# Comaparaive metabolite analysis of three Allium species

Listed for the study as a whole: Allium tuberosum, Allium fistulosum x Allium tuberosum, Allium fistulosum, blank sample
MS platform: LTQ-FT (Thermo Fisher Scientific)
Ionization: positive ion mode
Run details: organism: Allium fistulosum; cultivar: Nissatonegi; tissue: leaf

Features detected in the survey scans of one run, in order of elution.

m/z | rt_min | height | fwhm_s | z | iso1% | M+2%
540.958 | 47.86 | 1.3e4 | 14 | - | - | -
376.032 | 47.89 | 4.6e4 | 12 | - | - | -
371.102 | 47.89 | 3.3e4 | 62 | - | - | -
539.139 | 47.89 | 1.5e4 | 64 | - | - | -
792.246 | 47.89 | 1.3e4 | 14 | - | - | -
779.569 | 47.92 | 8.1e4 | 55 | 1 | 42 | -
568.193 | 47.92 | 7.4e4 | 173 | - | - | -
308.001 | 47.92 | 4.2e4 | 32 | - | - | -
537.159 | 47.92 | 2.9e4 | 86 | - | - | -
615.406 | 47.92 | 1.8e4 | 21 | - | - | -
266.233 | 47.92 | 1.8e4 | 28 | - | - | -
601.416 | 47.95 | 7.2e4 | 51 | 1 | 45 | 16
941.624 | 47.95 | 6.2e4 | 55 | 1 | 62 | -
601.437 | 47.95 | 3.3e4 | 48 | 1 | 49 | 103
600.420 | 47.95 | 2.7e4 | 51 | - | - | -
818.415 | 47.95 | 1.9e4 | 49 | - | - | -
611.159 | 47.95 | 1.9e4 | 67 | - | - | -
377.046 | 47.95 | 1.3e4 | 10 | - | - | -
378.029 | 47.98 | 3.8e4 | 43 | - | - | -
958.624 | 47.98 | 1.5e4 | 23 | - | - | -
583.416 | 48.01 | 5.0e4 | 14 | 1 | 34 | -
520.139 | 48.01 | 3.3e4 | 72 | - | - | -
464.125 | 48.01 | 2.4e4 | 98 | - | - | -
490.288 | 48.01 | 1.7e4 | 57 | - | - | -
618.425 | 48.04 | 2.2e4 | 74 | - | - | -
1111.129 | 48.04 | 1.7e4 | 24 | - | - | -
378.024 | 48.04 | 1.4e4 | 23 | - | - | -
371.156 | 48.07 | 1.4e4 | 16 | - | - | -
568.183 | 48.07 | 1.4e4 | 24 | - | - | -
1123.754 | 48.07 | 1.3e4 | 60 | - | - | -
541.283 | 48.09 | 2.9e4 | 66 | - | - | -
1124.725 | 48.12 | 1.6e4 | 16 | - | - | -
1142.663 | 48.12 | 1.6e4 | 11 | - | - | -
958.651 | 48.15 | 9.1e4 | 59 | 1 | 58 | 23
811.405 | 48.15 | 3.7e4 | 53 | - | - | -
308.001 | 48.15 | 3.6e4 | 12 | - | - | -
963.606 | 48.15 | 2.3e4 | 53 | - | - | -
644.208 | 48.15 | 2.2e4 | 173 | - | - | -
1272.739 | 48.15 | 2.2e4 | 41 | - | - | -
1281.230 | 48.15 | 2.0e4 | 44 | 2 | 78 | -
1011.678 | 48.15 | 1.8e4 | 25 | - | - | -
279.159 | 48.15 | 1.5e4 | 14 | - | - | -
625.277 | 48.15 | 1.4e4 | 46 | - | - | -
617.505 | 48.18 | 1.8e4 | 60 | - | - | -
445.121 | 48.18 | 1.5e4 | 32 | - | - | -
463.125 | 48.21 | 7.7e4 | 85 | - | - | -
469.355 | 48.21 | 6.1e4 | 46 | - | - | -
376.032 | 48.21 | 5.2e4 | 14 | - | - | -
371.102 | 48.21 | 3.0e4 | 12 | - | - | -
463.143 | 48.21 | 2.7e4 | 210 | - | - | -
728.525 | 48.21 | 2.4e4 | 39 | - | - | -
791.250 | 48.24 | 1.9e4 | 26 | - | - | -
520.146 | 48.24 | 1.5e4 | 20 | - | - | -
810.903 | 48.27 | 6.7e4 | 250 | 1 | 30 | -
818.917 | 48.27 | 1.7e4 | 16 | - | - | -
345.283 | 48.27 | 1.5e4 | 49 | - | - | -
383.259 | 48.27 | 1.5e4 | 12 | - | - | -
628.185 | 48.30 | 3.0e4 | 94 | - | - | -
602.420 | 48.30 | 1.9e4 | 23 | 1 | 61 | -
610.316 | 48.30 | 1.3e4 | 16 | - | - | -
236.185 | 48.33 | 9.7e4 | 16 | - | - | -
600.412 | 48.33 | 1.8e4 | 32 | - | - | -
1013.309 | 48.36 | 1.7e4 | 11 | - | - | -
553.361 | 48.39 | 1.8e4 | 62 | - | - | -
1139.695 | 48.39 | 1.7e4 | 9 | 1 | 83 | -
958.624 | 48.39 | 1.5e4 | 29 | - | - | -
940.287 | 48.42 | 1.5e4 | 70 | - | - | -
481.158 | 48.45 | 1.8e4 | 162 | - | - | -
553.263 | 48.45 | 1.6e4 | 54 | - | - | -
816.218 | 48.45 | 1.3e4 | 12 | - | - | -
537.142 | 48.48 | 4.8e4 | 75 | - | - | -
927.272 | 48.48 | 1.5e4 | 53 | - | - | -
612.169 | 48.51 | 4.7e4 | 158 | - | - | -
686.189 | 48.51 | 3.1e4 | 63 | 1 | 57 | -
382.030 | 48.51 | 2.9e4 | 79 | - | - | -
464.124 | 48.51 | 2.1e4 | 43 | - | - | -
463.137 | 48.54 | 5.2e4 | 116 | - | - | -
865.270 | 48.54 | 1.6e4 | 41 | 1 | 82 | -
651.412 | 48.57 | 5.7e4 | 25 | 1 | 39 | -
378.029 | 48.57 | 4.0e4 | 25 | - | - | -
772.479 | 48.60 | 5.4e4 | 13 | 1 | 35 | -
686.450 | 48.60 | 3.4e4 | 25 | - | - | -
663.455 | 48.60 | 1.2e4 | 12 | - | - | -
1013.309 | 48.63 | 1.8e4 | 13 | - | - | -
557.173 | 48.63 | 1.5e4 | 77 | - | - | -
553.597 | 48.63 | 1.5e4 | 14 | - | - | -
583.416 | 48.66 | 3.3e4 | 9 | - | - | -
540.605 | 48.66 | 2.9e4 | 9 | - | - | -
814.525 | 48.66 | 2.2e4 | 7 | - | - | -
554.186 | 48.66 | 2.1e4 | 36 | - | - | -
1495.680 | 48.66 | 1.9e4 | 18 | - | - | -
266.233 | 48.66 | 1.9e4 | 45 | - | - | -
1066.241 | 48.69 | 5.2e4 | 16 | 3 | 175 | -
1066.545 | 48.69 | 1.8e4 | 26 | - | - | -
1079.224 | 48.72 | 2.5e4 | 18 | 3 | 136 | -
808.573 | 48.72 | 2.2e4 | 11 | - | - | -
311.995 | 48.72 | 1.7e4 | 42 | - | - | -
371.156 | 48.72 | 1.6e4 | 11 | - | - | -
1254.544 | 48.75 | 1.9e4 | 20 | - | - | -
810.938 | 48.78 | 2.4e4 | 114 | - | - | -
702.230 | 48.78 | 1.7e4 | 67 | - | - | -
810.840 | 48.78 | 1.4e4 | 37 | - | - | -
811.375 | 48.78 | 1.3e4 | 11 | - | - | -
371.102 | 48.81 | 3.4e4 | 31 | - | - | -
521.137 | 48.81 | 3.0e4 | 91 | - | - | -
755.546 | 48.81 | 1.6e4 | 20 | - | - | -
464.142 | 48.81 | 1.3e4 | 44 | - | - | -
376.033 | 48.84 | 9.2e4 | 22 | - | - | -
463.125 | 48.84 | 7.8e4 | 27 | 1 | 31 | 20
308.001 | 48.84 | 4.1e4 | 53 | - | - | -
812.422 | 48.84 | 1.6e4 | 41 | - | - | -
612.292 | 48.84 | 1.3e4 | 36 | - | - | -
642.200 | 48.87 | 1.6e4 | 57 | - | - | -
379.035 | 48.87 | 1.5e4 | 11 | - | - | -
556.165 | 48.87 | 1.4e4 | 31 | - | - | -
816.219 | 48.87 | 1.4e4 | 11 | - | - | -
608.394 | 48.90 | 5.9e4 | 15 | 1 | 35 | -
372.101 | 48.90 | 1.2e4 | 24 | - | - | -
650.441 | 48.94 | 9.3e4 | 17 | 1 | 29 | -
466.130 | 48.94 | 1.9e4 | 13 | - | - | -
811.440 | 48.94 | 1.4e4 | 72 | - | - | -
568.429 | 48.97 | 3.2e4 | 89 | - | - | -
249.206 | 48.97 | 2.4e4 | 94 | - | - | -
1255.540 | 48.97 | 1.9e4 | 11 | - | - | -
1140.698 | 48.97 | 1.5e4 | 28 | - | - | -
466.132 | 48.97 | 1.2e4 | 16 | - | - | -
537.143 | 49.00 | 4.7e4 | 227 | 1 | 42 | -
754.541 | 49.00 | 2.7e4 | 49 | - | - | -
540.146 | 49.00 | 2.2e4 | 38 | - | - | -
553.361 | 49.00 | 1.6e4 | 25 | - | - | -
575.107 | 49.00 | 1.4e4 | 22 | - | - | -
1014.308 | 49.00 | 1.3e4 | 16 | - | - | -
865.270 | 49.03 | 1.4e4 | 7 | - | - | -
775.539 | 49.03 | 1.4e4 | 10 | - | - | -
376.043 | 49.09 | 5.9e4 | 7 | - | - | -
810.437 | 49.09 | 3.2e4 | 213 | - | - | -
649.127 | 49.09 | 1.6e4 | 24 | - | - | -
810.955 | 49.09 | 1.5e4 | 34 | - | - | -
629.205 | 49.09 | 1.4e4 | 17 | - | - | -
1102.669 | 49.12 | 1.4e4 | 94 | - | - | -
1123.720 | 49.14 | 2.8e4 | 22 | 1 | 65 | -
1253.539 | 49.14 | 2.6e4 | 28 | - | - | -
818.416 | 49.14 | 1.9e4 | 33 | - | - | -
345.283 | 49.14 | 1.4e4 | 27 | - | - | -
539.148 | 49.17 | 5.7e4 | 384 | - | - | -
308.001 | 49.17 | 3.8e4 | 18 | - | - | -
520.145 | 49.17 | 1.6e4 | 40 | - | - | -
608.270 | 49.17 | 1.2e4 | 20 | - | - | -
376.032 | 49.20 | 7.7e4 | 11 | - | - | -
463.125 | 49.20 | 6.8e4 | 34 | - | - | -
965.303 | 49.20 | 1.5e4 | 67 | - | - | -
702.473 | 49.23 | 6.9e4 | 15 | 1 | 35 | -
569.192 | 49.23 | 2.0e4 | 20 | 1 | 45 | -
740.516 | 49.23 | 1.4e4 | 26 | - | - | -
628.185 | 49.25 | 2.7e4 | 53 | - | - | -
738.494 | 49.25 | 2.3e4 | 34 | - | - | -
553.597 | 49.25 | 1.7e4 | 11 | - | - | -
311.995 | 49.25 | 1.7e4 | 21 | - | - | -
698.559 | 49.28 | 4.6e4 | 34 | 1 | 41 | -
754.476 | 49.28 | 1.9e4 | 26 | - | - | -
1012.310 | 49.28 | 1.8e4 | 117 | - | - | -
865.271 | 49.28 | 1.4e4 | 20 | - | - | -
741.180 | 49.28 | 1.2e4 | 26 | - | - | -
660.426 | 49.31 | 9.0e4 | 16 | 1 | 28 | -
309.998 | 49.31 | 3.7e4 | 15 | - | - | -
810.377 | 49.31 | 3.1e4 | 123 | - | - | -
595.156 | 49.31 | 1.9e4 | 59 | - | - | -
554.186 | 49.31 | 1.8e4 | 25 | - | - | -
704.198 | 49.31 | 1.7e4 | 24 | - | - | -
611.181 | 49.31 | 1.3e4 | 8 | - | - | -
463.137 | 49.34 | 5.2e4 | 33 | - | - | -
553.263 | 49.34 | 1.5e4 | 10 | - | - | -
701.400 | 49.34 | 1.4e4 | 71 | - | - | -
782.545 | 49.34 | 1.3e4 | 11 | - | - | -
376.043 | 49.36 | 6.7e4 | 23 | 1 | 17 | -
810.938 | 49.36 | 2.3e4 | 28 | - | - | -
541.284 | 49.36 | 2.2e4 | 11 | - | - | -
1001.292 | 49.36 | 1.5e4 | 23 | - | - | -
554.169 | 49.39 | 3.3e4 | 21 | 1 | 51 | -
1005.237 | 49.39 | 2.1e4 | 11 | - | - | -
520.139 | 49.44 | 3.5e4 | 217 | - | - | -
628.210 | 49.44 | 2.3e4 | 14 | - | - | -
470.358 | 49.47 | 1.7e4 | 10 | - | - | -
1013.313 | 49.47 | 1.6e4 | 38 | - | - | -
409.274 | 49.52 | 1.7e4 | 13 | - | - | -
627.380 | 49.52 | 1.5e4 | 34 | - | - | -
612.291 | 49.52 | 1.3e4 | 11 | - | - | -
781.577 | 49.55 | 3.6e4 | 11 | 1 | 34 | -
1225.703 | 49.55 | 2.6e4 | 23 | - | - | -
445.121 | 49.55 | 2.0e4 | 69 | - | - | -
782.546 | 49.55 | 2.0e4 | 22 | - | - | -
1254.541 | 49.55 | 1.7e4 | 19 | - | - | -
792.248 | 49.58 | 1.9e4 | 77 | - | - | -
601.416 | 49.60 | 7.9e4 | 25 | 1 | 50 | -
810.873 | 49.60 | 1.6e4 | 46 | - | - | -
378.023 | 49.60 | 1.4e4 | 56 | - | - | -
723.145 | 49.63 | 1.5e4 | 17 | - | - | -
617.422 | 49.66 | 5.9e4 | 30 | 1 | 49 | -
464.124 | 49.66 | 2.1e4 | 20 | - | - | -
800.511 | 49.66 | 2.1e4 | 8 | - | - | -
744.194 | 49.66 | 1.3e4 | 13 | - | - | -
1111.132 | 49.68 | 4.5e4 | 25 | - | - | -
1045.322 | 49.68 | 2.9e4 | 13 | 1 | 76 | -
613.176 | 49.68 | 1.5e4 | 43 | - | - | -
599.401 | 49.71 | 3.1e4 | 46 | - | - | -
613.486 | 49.71 | 1.6e4 | 17 | - | - | -
609.313 | 49.71 | 1.4e4 | 25 | - | - | -
1019.223 | 49.71 | 1.4e4 | 6 | - | - | -
583.416 | 49.73 | 7.6e4 | 12 | 1 | 48 | -
1142.666 | 49.73 | 2.2e4 | 19 | - | - | -
601.447 | 49.73 | 1.5e4 | 20 | - | - | -
327.272 | 49.73 | 1.3e4 | 38 | - | - | -
376.045 | 49.76 | 5.6e4 | 9 | - | - | -
1110.629 | 49.76 | 4.1e4 | 20 | 1 | 58 | -
783.567 | 49.76 | 2.9e4 | 83 | - | - | -
712.539 | 49.76 | 1.8e4 | 17 | - | - | -
781.596 | 49.76 | 1.7e4 | 85 | - | - | -
1209.707 | 49.76 | 1.7e4 | 14 | - | - | -
703.201 | 49.76 | 1.3e4 | 16 | - | - | -
1005.238 | 49.79 | 2.4e4 | 14 | - | - | -
541.283 | 49.79 | 2.4e4 | 16 | - | - | -
1226.705 | 49.79 | 2.0e4 | 12 | - | - | -
1273.741 | 49.79 | 1.7e4 | 38 | - | - | -
600.422 | 49.81 | 2.4e4 | 25 | - | - | -
1124.726 | 49.81 | 1.9e4 | 14 | - | - | -
667.166 | 49.84 | 1.8e4 | 45 | - | - | -
539.139 | 49.84 | 1.5e4 | 29 | - | - | -
463.126 | 49.86 | 7.8e4 | 41 | - | - | -
519.132 | 49.86 | 1.9e4 | 20 | - | - | -
718.427 | 49.86 | 1.5e4 | 13 | - | - | -
712.467 | 49.89 | 2.4e4 | 14 | - | - | -
630.203 | 49.89 | 1.7e4 | 62 | - | - | -
595.157 | 49.92 | 1.7e4 | 19 | - | - | -
612.291 | 49.92 | 1.4e4 | 26 | - | - | -
599.422 | 49.92 | 1.3e4 | 30 | - | - | -
1123.720 | 49.94 | 3.2e4 | 61 | - | - | -
963.256 | 49.94 | 2.9e4 | 36 | - | - | -
810.375 | 49.94 | 2.4e4 | 53 | - | - | -
695.439 | 49.94 | 1.4e4 | 13 | - | - | -
464.125 | 49.97 | 2.4e4 | 25 | - | - | -
465.135 | 49.97 | 1.9e4 | 55 | - | - | -
797.165 | 49.97 | 1.8e4 | 32 | - | - | -
557.173 | 49.97 | 1.4e4 | 32 | - | - | -
554.169 | 50.00 | 3.7e4 | 48 | 1 | 44 | -
382.030 | 50.00 | 3.1e4 | 131 | - | - | -
538.142 | 50.00 | 2.1e4 | 62 | - | - | -
280.249 | 50.00 | 1.6e4 | 23 | - | - | -
780.575 | 50.02 | 6.0e4 | 123 | - | - | -
378.029 | 50.02 | 4.6e4 | 24 | - | - | -
271.556 | 50.02 | 1.8e4 | 11 | - | - | -
520.146 | 50.02 | 1.6e4 | 22 | - | - | -
381.036 | 50.05 | 4.8e4 | 11 | - | - | -
538.157 | 50.05 | 2.4e4 | 95 | - | - | -
470.358 | 50.05 | 1.9e4 | 37 | - | - | -
670.175 | 50.05 | 1.3e4 | 30 | - | - | -
741.198 | 50.08 | 5.8e4 | 359 | - | - | -
818.918 | 50.08 | 2.4e4 | 21 | - | - | -
782.547 | 50.08 | 2.2e4 | 32 | - | - | -
1254.542 | 50.08 | 2.1e4 | 36 | - | - | -
633.417 | 50.08 | 1.7e4 | 26 | - | - | -
780.486 | 50.08 | 1.6e4 | 67 | - | - | -
1093.849 | 50.10 | 2.0e4 | 85 | - | - | -
236.178 | 50.10 | 1.3e4 | 18 | - | - | -
1388.838 | 50.13 | 4.1e4 | 86 | 1 | 89 | 44
780.591 | 50.13 | 2.8e4 | 91 | - | - | -
812.423 | 50.13 | 2.4e4 | 13 | - | - | -
1038.490 | 50.13 | 1.5e4 | 15 | - | - | -
1388.779 | 50.13 | 1.3e4 | 21 | - | - | -
781.543 | 50.16 | 5.3e4 | 57 | - | - | -
811.405 | 50.16 | 3.1e4 | 45 | - | - | -
1226.704 | 50.16 | 1.3e4 | 16 | - | - | -
615.407 | 50.19 | 5.7e4 | 34 | - | - | -
612.169 | 50.19 | 5.0e4 | 201 | - | - | -
521.137 | 50.19 | 3.4e4 | 133 | - | - | -
641.574 | 50.19 | 2.7e4 | 13 | - | - | -
609.313 | 50.19 | 2.4e4 | 18 | - | - | -
1200.696 | 50.19 | 1.8e4 | 8 | - | - | -
629.183 | 50.19 | 1.4e4 | 56 | - | - | -
625.278 | 50.19 | 1.4e4 | 23 | - | - | -
1141.666 | 50.21 | 6.2e4 | 287 | - | - | -
376.043 | 50.21 | 6.0e4 | 8 | - | - | -
810.939 | 50.21 | 2.4e4 | 66 | - | - | -
816.218 | 50.21 | 2.1e4 | 160 | - | - | -
1140.698 | 50.21 | 1.8e4 | 47 | - | - | -
667.191 | 50.21 | 1.3e4 | 18 | - | - | -
271.188 | 50.21 | 1.3e4 | 11 | - | - | -
308.001 | 50.24 | 4.8e4 | 75 | - | - | -
611.159 | 50.24 | 2.4e4 | 140 | 1 | 44 | 56
615.394 | 50.24 | 1.6e4 | 19 | - | - | -
309.998 | 50.27 | 4.3e4 | 70 | - | - | -
616.410 | 50.27 | 2.5e4 | 34 | - | - | -
463.126 | 50.29 | 7.2e4 | 26 | - | - | -
378.029 | 50.29 | 4.6e4 | 10 | - | - | -
618.431 | 50.29 | 2.8e4 | 8 | 1 | 51 | -
593.149 | 50.29 | 1.5e4 | 57 | - | - | -
619.439 | 50.32 | 8.0e4 | 11 | 1 | 49 | -
965.302 | 50.32 | 1.9e4 | 37 | - | - | -
815.217 | 50.35 | 2.6e4 | 141 | - | - | -
638.442 | 50.35 | 2.5e4 | 29 | - | - | -
541.283 | 50.35 | 1.5e4 | 18 | - | - | -
1014.312 | 50.37 | 1.7e4 | 6 | - | - | -
539.139 | 50.37 | 1.4e4 | 27 | - | - | -
668.178 | 50.40 | 4.5e4 | 263 | - | - | -
810.387 | 50.40 | 2.5e4 | 27 | - | - | -
850.237 | 50.40 | 1.7e4 | 21 | - | - | -
376.028 | 50.40 | 1.7e4 | 23 | - | - | -
1141.628 | 50.40 | 1.6e4 | 15 | - | - | -
614.486 | 50.40 | 1.5e4 | 11 | - | - | -
781.515 | 50.40 | 1.3e4 | 8 | - | - | -
249.206 | 50.43 | 2.0e4 | 21 | - | - | -
311.995 | 50.43 | 1.9e4 | 54 | - | - | -
778.541 | 50.43 | 1.2e4 | 18 | - | - | -
601.427 | 50.48 | 1.0e5 | 27 | 1 | 50 | -
904.605 | 50.48 | 4.2e4 | 21 | 1 | 57 | -
563.469 | 50.48 | 3.2e4 | 21 | - | - | -
866.268 | 50.48 | 1.4e4 | 10 | - | - | -
601.417 | 50.51 | 2.9e4 | 16 | 1 | 47 | -
725.523 | 50.51 | 2.9e4 | 18 | - | - | -
887.578 | 50.51 | 1.8e4 | 14 | - | - | -
810.954 | 50.51 | 1.7e4 | 32 | - | - | -
512.417 | 50.51 | 1.5e4 | 10 | - | - | -
704.226 | 50.51 | 1.4e4 | 42 | - | - | -
670.174 | 50.51 | 1.3e4 | 23 | - | - | -
376.043 | 50.54 | 6.6e4 | 14 | - | - | -
613.167 | 50.54 | 4.5e4 | 289 | - | - | -
1092.846 | 50.54 | 2.6e4 | 105 | - | - | -
1254.707 | 50.54 | 2.1e4 | 11 | - | - | -
1209.705 | 50.54 | 1.5e4 | 19 | - | - | -
1013.313 | 50.56 | 2.0e4 | 53 | - | - | -
965.255 | 50.56 | 1.8e4 | 13 | - | - | -
537.167 | 50.56 | 1.2e4 | 31 | - | - | -
583.417 | 50.62 | 3.5e4 | 15 | - | - | -
594.158 | 50.64 | 2.7e4 | 81 | - | - | -
1200.696 | 50.64 | 1.8e4 | 39 | - | - | -
663.456 | 50.64 | 1.2e4 | 24 | - | - | -
600.421 | 50.67 | 1.7e4 | 37 | - | - | -
1495.670 | 50.67 | 1.6e4 | 13 | - | - | -
891.235 | 50.69 | 2.6e4 | 50 | - | - | -
554.195 | 50.69 | 1.4e4 | 47 | - | - | -
557.173 | 50.69 | 1.4e4 | 7 | - | - | -
628.207 | 50.72 | 2.3e4 | 11 | - | - | -
1132.747 | 50.72 | 1.4e4 | 16 | - | - | -
628.185 | 50.75 | 3.1e4 | 91 | - | - | -
1014.308 | 50.75 | 2.1e4 | 16 | - | - | -
519.132 | 50.75 | 2.0e4 | 65 | - | - | -
702.230 | 50.75 | 1.8e4 | 63 | - | - | -
593.160 | 50.78 | 5.9e4 | 339 | - | - | -
1139.621 | 50.78 | 3.6e4 | 151 | 1 | 69 | -
810.875 | 50.78 | 2.0e4 | 29 | - | - | -
704.225 | 50.78 | 1.8e4 | 10 | - | - | -
609.313 | 50.78 | 1.7e4 | 8 | - | - | -
704.196 | 50.78 | 1.6e4 | 20 | - | - | -
609.324 | 50.78 | 1.5e4 | 8 | - | - | -
376.027 | 50.78 | 1.4e4 | 46 | - | - | -
779.232 | 50.80 | 2.3e4 | 25 | - | - | -
924.252 | 50.80 | 1.4e4 | 42 | - | - | -
641.574 | 50.83 | 1.9e4 | 56 | - | - | -
520.146 | 50.83 | 1.6e4 | 46 | - | - | -
389.112 | 50.83 | 1.5e4 | 21 | - | - | -
611.289 | 50.86 | 8.2e4 | 330 | - | - | -
610.296 | 50.86 | 4.5e4 | 37 | - | - | -
818.416 | 50.86 | 1.9e4 | 23 | 2 | 111 | -
540.605 | 50.86 | 1.5e4 | 13 | - | - | -
609.302 | 50.89 | 5.6e4 | 366 | - | - | -
812.423 | 50.89 | 2.0e4 | 36 | - | - | -
614.486 | 50.89 | 1.3e4 | 25 | - | - | -
555.184 | 50.91 | 2.8e4 | 385 | - | - | -
611.159 | 50.91 | 2.1e4 | 80 | - | - | -
853.252 | 50.91 | 1.6e4 | 89 | - | - | -
704.213 | 50.94 | 7.3e4 | 325 | - | - | -
537.159 | 50.94 | 2.8e4 | 75 | - | - | -
249.206 | 50.94 | 1.9e4 | 29 | - | - | -
280.264 | 50.97 | 3.5e4 | 8 | - | - | -
927.273 | 50.97 | 3.4e4 | 72 | 1 | 51 | -
810.940 | 50.97 | 2.4e4 | 101 | - | - | -
811.908 | 50.97 | 2.4e4 | 12 | - | - | -
1015.308 | 50.97 | 1.5e4 | 8 | - | - | -
782.546 | 50.97 | 1.3e4 | 25 | - | - | -
1254.545 | 50.99 | 2.3e4 | 31 | - | - | -
701.400 | 50.99 | 2.3e4 | 96 | - | - | -
336.327 | 51.02 | 3.0e4 | 8 | - | - | -
741.182 | 51.02 | 1.6e4 | 65 | - | - | -
926.230 | 51.02 | 1.3e4 | 20 | - | - | -
810.338 | 51.02 | 1.3e4 | 47 | - | - | -
630.204 | 51.05 | 2.0e4 | 15 | - | - | -
614.167 | 51.05 | 1.6e4 | 13 | - | - | -
266.233 | 51.05 | 1.5e4 | 8 | - | - | -
583.417 | 51.08 | 5.5e4 | 12 | 1 | 37 | -
371.102 | 51.08 | 4.1e4 | 153 | - | - | -
1124.726 | 51.08 | 2.5e4 | 34 | - | - | -
962.615 | 51.08 | 2.2e4 | 16 | - | - | -
1002.291 | 51.08 | 1.6e4 | 13 | - | - | -
610.307 | 51.10 | 1.9e4 | 137 | - | - | -
627.380 | 51.10 | 1.9e4 | 130 | - | - | -
685.190 | 51.13 | 5.1e4 | 352 | - | - | -
519.132 | 51.13 | 2.0e4 | 10 | - | - | -
608.271 | 51.13 | 1.6e4 | 25 | - | - | -
309.998 | 51.16 | 4.4e4 | 39 | - | - | -
852.253 | 51.16 | 2.8e4 | 48 | - | - | -
732.550 | 51.16 | 2.8e4 | 13 | 1 | 48 | -
